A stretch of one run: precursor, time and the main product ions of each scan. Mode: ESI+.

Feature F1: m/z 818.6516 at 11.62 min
818.6483 100
706.5181 16
707.5396 8
691.5081 8
662.5410 8
706.6275 7
660.5134 7
438.3228 5
460.2906 5
391.2149 5
663.5391 5
503.3928 5
662.9298 4
815.5976 4
295.1010 4
392.2773 4
501.3399 4
327.1684 4

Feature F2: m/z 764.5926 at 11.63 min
706.6349 100
707.6346 37
762.5908 23
709.6353 8
708.6384 7
761.6342 6
764.5837 6
380.2093 5
606.4778 5
308.2870 4
760.6459 4

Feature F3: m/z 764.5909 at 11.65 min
706.6306 100
707.6362 39
762.5834 23
494.3404 11
708.6410 9
650.4594 7
760.5742 7
761.6399 6
380.1985 6
606.5071 6
513.4237 5
606.4714 5
599.5115 4
481.3870 4
243.0995 4
484.4443 4

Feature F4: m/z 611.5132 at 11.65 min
611.5136 100
609.6163 9
285.0121 5
593.0916 4
463.9395 4
481.2556 4
207.1697 3
447.1573 3
608.5375 3
339.2727 3
391.0243 2
609.3366 2
588.8823 2
609.5547 2
608.6147 2
398.2791 2
268.0020 1

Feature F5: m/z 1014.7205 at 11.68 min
1014.7176 100
429.0901 18
406.1829 17
1012.7919 12
1010.8152 12
836.1467 11
335.1759 11
359.0550 11
953.7428 10
845.6215 10
389.1901 10
509.4786 10
689.1849 10
909.5378 10
934.6406 10
1012.7161 10
1011.7822 10
334.1335 10

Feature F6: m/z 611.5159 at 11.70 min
611.5096 100
189.1293 7
608.6201 6
509.9699 5
427.2524 5
517.3118 4
609.5254 4
359.0315 4
359.2273 4
609.4791 4
578.5406 3
609.6170 3
520.9625 2

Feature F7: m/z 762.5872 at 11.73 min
762.5878 100
706.6306 52
650.4575 46
707.6393 39
651.4631 26
365.2336 25
494.3427 23
760.6102 22
538.3383 21
759.5629 20
263.1592 17
192.1101 16
493.3434 16
433.3300 15
301.0508 15
603.5429 15
760.5710 15
477.3376 15

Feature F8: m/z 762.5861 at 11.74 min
762.5840 100
650.4602 40
706.6257 32
184.0723 23
759.5939 16
759.5607 12
606.4913 12
365.2234 11
702.6055 10
732.5947 10
708.6403 8
227.1947 8
731.5939 8
372.2560 8
651.4616 8
760.7137 8
759.4971 8
268.9958 7

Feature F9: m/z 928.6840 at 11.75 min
928.6867 100
926.5386 25
925.5374 24
926.6501 17
803.5770 10
651.4651 10
657.2629 10
926.7870 10
851.5010 9
651.2930 9
521.2567 9
570.2451 9
252.1299 8
821.5079 8
924.5089 7
401.3329 7
338.2887 7
867.7071 7

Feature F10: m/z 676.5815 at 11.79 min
676.5784 100
674.5349 17
673.6099 17
233.0784 14
305.2584 13
519.4018 12
674.6279 11
353.4033 11
590.4031 11
491.3582 10
673.7110 10
335.2560 9
528.4499 8
393.2792 7
631.3879 7
285.2786 7
673.5319 7
311.0263 6

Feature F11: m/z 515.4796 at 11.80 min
515.4751 100
277.1456 24
414.8025 15
500.1494 14
513.2781 10
513.1870 10
487.3990 9
284.2387 9
470.3226 8
311.1466 7
332.1277 5

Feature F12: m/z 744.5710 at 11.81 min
676.5848 100
677.5895 48
742.6245 19
678.5857 12
551.4926 11
259.2375 11
317.2246 11
350.2006 9
738.5211 9
698.5573 9
698.6059 9
741.5961 8
510.3103 8
339.2683 7
533.0676 7
430.3521 7
419.0108 6
573.5258 6

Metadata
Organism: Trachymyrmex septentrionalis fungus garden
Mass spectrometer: maXis
Material: fungus garden
Method: C18 reversed phase, ESI, maXis Q-TOF
Extract: dichloromethane/methanol
Project: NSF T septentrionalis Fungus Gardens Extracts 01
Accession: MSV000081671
